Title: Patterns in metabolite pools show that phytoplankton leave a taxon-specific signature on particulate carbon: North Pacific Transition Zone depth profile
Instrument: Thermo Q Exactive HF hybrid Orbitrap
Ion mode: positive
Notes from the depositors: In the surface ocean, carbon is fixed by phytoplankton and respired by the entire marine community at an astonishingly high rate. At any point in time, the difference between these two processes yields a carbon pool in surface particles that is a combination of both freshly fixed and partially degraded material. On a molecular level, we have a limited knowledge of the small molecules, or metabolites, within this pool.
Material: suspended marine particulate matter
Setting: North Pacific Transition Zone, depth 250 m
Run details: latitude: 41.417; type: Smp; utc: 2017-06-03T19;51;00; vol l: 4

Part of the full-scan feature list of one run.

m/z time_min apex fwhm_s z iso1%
194.093 1.50 4.4e4 134 - -
166.109 1.50 3.5e4 83 - -
188.128 1.50 3.4e4 13 - -
176.093 1.50 3.1e4 8 - -
717.127 1.50 3.0e4 8 - -
240.171 1.50 2.9e4 13 - -
867.339 1.50 2.7e4 13 - -
180.045 1.52 3.2e4 15 - -
220.133 1.52 2.6e4 17 - -
554.176 1.53 9.0e4 5 1 52
480.157 1.53 8.3e4 5 - -
628.195 1.53 8.1e4 4 - -
702.214 1.53 6.0e4 5 - -
204.113 1.53 4.3e4 97 - -
776.231 1.53 3.6e4 4 - -
328.202 1.53 3.5e4 25 - -
211.300 1.53 3.1e4 31 - -
278.248 1.53 2.9e4 6 - -
168.088 1.53 2.9e4 5 - -
389.112 1.55 7.9e4 5 - -
261.160 1.55 3.9e4 109 - -
126.055 1.55 3.8e4 93 - -
187.098 1.55 3.8e4 11 - -
315.043 1.55 3.7e4 58 - -
104.107 1.55 3.1e4 18 - -
368.822 1.55 2.9e4 15 - -
89.035 1.55 2.7e4 17 - -
383.295 1.56 8.5e4 5 - -
223.064 1.56 6.8e4 6 - -
279.159 1.56 6.5e4 32 - -
355.264 1.56 6.1e4 5 - -
316.285 1.56 3.8e4 61 - -
297.083 1.56 3.8e4 5 - -
256.264 1.56 3.3e4 16 - -
242.284 1.56 3.2e4 47 - -
154.086 1.56 3.2e4 13 - -
330.264 1.56 2.6e4 9 - -
306.248 1.58 8.2e4 6 - -
285.030 1.58 6.3e4 84 - -
113.084 1.58 4.5e4 42 - -
313.143 1.58 4.4e4 93 - -
421.233 1.58 3.1e4 13 - -
406.138 1.58 2.9e4 5 - -
144.077 1.58 2.9e4 5 - -
322.243 1.60 1.1e5 8 - -
385.311 1.60 5.8e4 5 - -
304.176 1.60 5.8e4 6 - -
346.243 1.60 4.4e4 5 - -
336.326 1.60 4.1e4 114 - -
373.275 1.61 1.2e5 15 - -
415.285 1.61 1.0e5 8 - -
320.227 1.61 9.0e4 9 - -
304.232 1.61 8.6e4 12 - -
362.236 1.61 5.2e4 7 - -
346.223 1.61 4.7e4 4 - -
371.259 1.61 4.7e4 5 - -
238.915 1.61 4.2e4 99 - -
356.938 1.61 4.1e4 84 - -
299.161 1.61 3.7e4 42 - -
506.040 1.61 3.7e4 4 - -
399.290 1.63 8.1e4 10 - -
354.232 1.63 8.0e4 7 - -
432.238 1.63 7.0e4 9 - -
415.212 1.63 6.9e4 6 - -
177.055 1.63 5.1e4 11 - -
253.180 1.63 4.8e4 5 - -
316.321 1.64 1.0e5 10 - -
433.296 1.64 6.6e4 9 - -
336.222 1.64 5.5e4 5 - -
223.097 1.64 5.1e4 15 - -
183.113 1.64 3.0e4 15 - -
417.301 1.66 1.3e5 11 - -
404.207 1.66 6.6e4 6 - -
161.096 1.66 6.0e4 37 - -
265.104 1.66 4.8e4 5 - -
387.180 1.66 4.6e4 5 - -
443.316 1.66 3.9e4 8 - -
117.070 1.66 3.9e4 11 - -
389.269 1.67 1.0e5 11 - -
249.149 1.67 5.5e4 4 - -
190.050 1.67 5.1e4 28 - -
316.212 1.67 4.5e4 8 - -
438.269 1.67 4.2e4 4 - -
189.002 1.67 3.7e4 11 - -
177.102 1.67 3.0e4 8 - -
123.117 1.67 2.9e4 7 - -
148.039 1.67 2.9e4 8 - -
336.147 1.67 2.6e4 7 - -
163.075 1.69 1.4e5 7 - -
239.128 1.69 1.0e5 5 - -
192.138 1.69 5.5e4 12 - -
208.108 1.69 3.6e4 27 - -
188.128 1.69 3.5e4 5 - -
225.123 1.69 3.3e4 10 - -
120.081 1.69 3.2e4 9 - -
104.107 1.69 2.9e4 31 - -
318.170 1.69 2.5e4 4 - -
228.196 1.70 1.4e5 22 - -
158.154 1.70 7.5e4 7 - -
268.154 1.70 7.4e4 9 - -
